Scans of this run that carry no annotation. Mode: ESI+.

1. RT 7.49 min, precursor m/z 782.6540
# abundant (over 25%)
602.5908 764.6442 782.6456
# less abundant (5 to 25%)
184.0730 264.2690 584.5774 620.5999
# low abundance (up to 5%)
282.2780 586.5917 641.5802 723.4965

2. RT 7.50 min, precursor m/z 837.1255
# abundant (over 25%)
653.5439 654.5516 777.5436 778.5449 837.1184
# less abundant (5 to 25%)
146.9810 184.0722 631.5686 632.5843

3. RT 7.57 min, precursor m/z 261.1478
# abundant (over 25%)
98.9759 159.0295 160.0001
# less abundant (5 to 25%)
99.9770 140.0008 159.0001 197.9523 200.0199

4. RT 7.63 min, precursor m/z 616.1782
# abundant (over 25%)
616.1790
# less abundant (5 to 25%)
557.1658
# low abundance (up to 5%)
498.1493 614.2117 614.2360 614.5137

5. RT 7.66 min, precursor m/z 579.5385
# abundant (over 25%)
301.1413 579.5310

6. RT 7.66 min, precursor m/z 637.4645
# abundant (over 25%)
637.4587
# less abundant (5 to 25%)
337.2836 338.2762 339.2871 340.2972 367.3206 602.5162 620.5457
# low abundance (up to 5%)
95.0830 215.0844 265.2465 266.2556 337.2643 339.2122 340.2771 363.2872 371.2041 431.2865 581.2508 602.5449 620.5195 620.5762

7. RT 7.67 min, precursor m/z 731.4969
# abundant (over 25%)
731.4933
# less abundant (5 to 25%)
69.0455 339.2908 340.2939 365.2654 367.3154 368.3241 392.2942 393.2999 590.5610
# low abundance (up to 5%)
184.0744 307.3031 313.2697 364.2582 364.2842 463.3103 589.5643 607.3966 663.4411 685.4214 713.5734 729.2104

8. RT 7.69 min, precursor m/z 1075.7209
# abundant (over 25%)
685.4351 1075.7126
# less abundant (5 to 25%)
413.2646
# low abundance (up to 5%)
342.0217 355.0771 356.0654 357.0671 358.0679 371.1080 373.0955 429.0861 430.0900 431.0983 1015.6134 1041.2834

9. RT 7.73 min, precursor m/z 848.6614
# abundant (over 25%)
790.6362 848.6587
# less abundant (5 to 25%)
184.0721

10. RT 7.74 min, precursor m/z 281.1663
# abundant (over 25%)
149.0231 150.0256 151.0278
# less abundant (5 to 25%)
205.0879 206.0888 207.0919 281.1666
# low abundance (up to 5%)
121.0267 122.0312 123.0345

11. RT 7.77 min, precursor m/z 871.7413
# abundant (over 25%)
813.6864 871.7327
# less abundant (5 to 25%)
184.0719

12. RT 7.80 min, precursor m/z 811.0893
# abundant (over 25%)
184.0730 627.5894 751.5865
# less abundant (5 to 25%)
626.5688 626.6054 628.5984 669.6094 750.6040 751.5137 752.5944 811.0892
# low abundance (up to 5%)
605.5540 627.5283 628.5349 630.6096 786.6787 808.5884 809.0448

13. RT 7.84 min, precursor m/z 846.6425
# abundant (over 25%)
846.6429
# less abundant (5 to 25%)
787.5628 788.6234
# low abundance (up to 5%)
184.0711 641.5829 663.5640 684.6572 759.5586 759.5792 786.5372

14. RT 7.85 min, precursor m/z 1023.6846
# abundant (over 25%)
199.1309 1023.6833
# less abundant (5 to 25%)
835.6735 1006.6556
# low abundance (up to 5%)
219.1756 413.2718 632.5179 633.1815 633.5247 745.5359 745.6131 836.6809 837.6412 837.6801 876.6008 950.5621 950.6177 963.5616 965.7166 965.7986 1006.6182 1006.7275

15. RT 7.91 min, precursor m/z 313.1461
# abundant (over 25%)
91.0539 149.0215 205.0871 313.1454
# less abundant (5 to 25%)
105.0296
# low abundance (up to 5%)
59.0620 95.0520 121.0349 170.1144 239.0682 239.0921 253.0490 263.2406

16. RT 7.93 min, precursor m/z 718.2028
# abundant (over 25%)
616.1724
# less abundant (5 to 25%)
718.2120
# low abundance (up to 5%)
617.2074

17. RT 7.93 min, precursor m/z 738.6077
# abundant (over 25%)
369.3512 738.6125
# less abundant (5 to 25%)
161.1284 335.2223 367.3389 465.3640 580.5573 678.5284 703.5705
# low abundance (up to 5%)
59.0660 121.0993 147.1136 165.0933 177.1628 247.2496 317.2160 369.1753 369.3882 549.4836 685.5576

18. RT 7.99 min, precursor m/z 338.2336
# abundant (over 25%)
59.0623
# less abundant (5 to 25%)
60.0657 60.0829 279.1602 321.3146
# low abundance (up to 5%)
88.1161 135.1157 149.0202 279.0932 280.0950

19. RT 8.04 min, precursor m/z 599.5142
# abundant (over 25%)
599.5162
# less abundant (5 to 25%)
59.0629 231.0985 510.4028 581.5576
# low abundance (up to 5%)
95.0837 208.0996 239.2594 369.3345 510.4391

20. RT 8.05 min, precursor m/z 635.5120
# abundant (over 25%)
59.0638 428.3657 487.4149 488.4211 546.4677 618.4375
# less abundant (5 to 25%)
165.0932 301.1418 413.3411 427.3653 429.3881 431.3399 432.3558 443.3387 503.4171 545.4445 545.4746 546.4993 617.5208 617.5892 618.1705 618.5270

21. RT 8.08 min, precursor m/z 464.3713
# abundant (over 25%)
74.0973 464.3773
# less abundant (5 to 25%)
149.0261 431.0922
# low abundance (up to 5%)
215.1327 279.1505 338.3367 341.0238 343.0072 382.4182 417.3180 429.0638 429.1164 447.1103 447.1229

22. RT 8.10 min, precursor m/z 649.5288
# abundant (over 25%)
649.5275
# less abundant (5 to 25%)
59.0622 631.6221 643.5343
# low abundance (up to 5%)
88.1149 262.2550 613.6167 616.1698 631.1550 631.6392 631.6566 632.3629 643.4993

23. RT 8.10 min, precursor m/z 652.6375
# abundant (over 25%)
652.6387
# less abundant (5 to 25%)
355.2849 379.2859 575.5018 617.5404 634.6178
# low abundance (up to 5%)
59.0630 88.1114 123.1115 262.1328 264.2665 264.2807 301.1444 352.3552 408.3907 576.5637 616.6026 634.6467 634.6649 635.3815 635.5322 650.5359

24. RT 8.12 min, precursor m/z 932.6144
# abundant (over 25%)
219.1736 876.5579 932.6216
# less abundant (5 to 25%)
199.0749 255.1376 311.2026 764.4277 820.4977
# low abundance (up to 5%)
367.2657 566.3601 614.3242 658.3810 708.3707 850.6789 874.6606

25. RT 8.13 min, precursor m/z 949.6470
# abundant (over 25%)
949.6469
# less abundant (5 to 25%)
219.1738 255.1381 311.2006 764.4288 820.4937 876.5583 932.6155
# low abundance (up to 5%)
199.0755 367.2667 602.3267 658.3843 708.3694 714.4446

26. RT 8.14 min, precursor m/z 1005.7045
# abundant (over 25%)
932.6198 1005.7098
# less abundant (5 to 25%)
219.1737 255.1369 311.2007 820.4958 876.5535
# low abundance (up to 5%)
199.0738 367.2649 423.3277 602.3207 714.4525 764.4349 988.6851

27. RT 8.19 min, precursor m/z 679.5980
# abundant (over 25%)
59.0611 619.1826
# less abundant (5 to 25%)
262.2528 379.2840 380.2863 381.3002 382.2990 581.5442 602.5227 602.5847 603.5913 618.1887 620.5952 662.4548 662.5374

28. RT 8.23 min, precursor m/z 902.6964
# abundant (over 25%)
815.6994 902.6978
# less abundant (5 to 25%)
184.0732 844.6847
# low abundance (up to 5%)
743.5865 820.6679 842.6451 843.6058 867.7237

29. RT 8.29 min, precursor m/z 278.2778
# abundant (over 25%)
149.0220
# less abundant (5 to 25%)
98.9773 158.0126 205.0846
# low abundance (up to 5%)
121.0338 201.0485

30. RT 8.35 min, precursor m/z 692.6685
# abundant (over 25%)
301.1418 413.2660 414.2713 692.6679
# less abundant (5 to 25%)
302.1444
# low abundance (up to 5%)
59.0627

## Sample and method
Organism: Mus musculus
Treatment: control diet
Material: plasma
Time: 24 weeks of age
Strain: C57BL/6
Dataset: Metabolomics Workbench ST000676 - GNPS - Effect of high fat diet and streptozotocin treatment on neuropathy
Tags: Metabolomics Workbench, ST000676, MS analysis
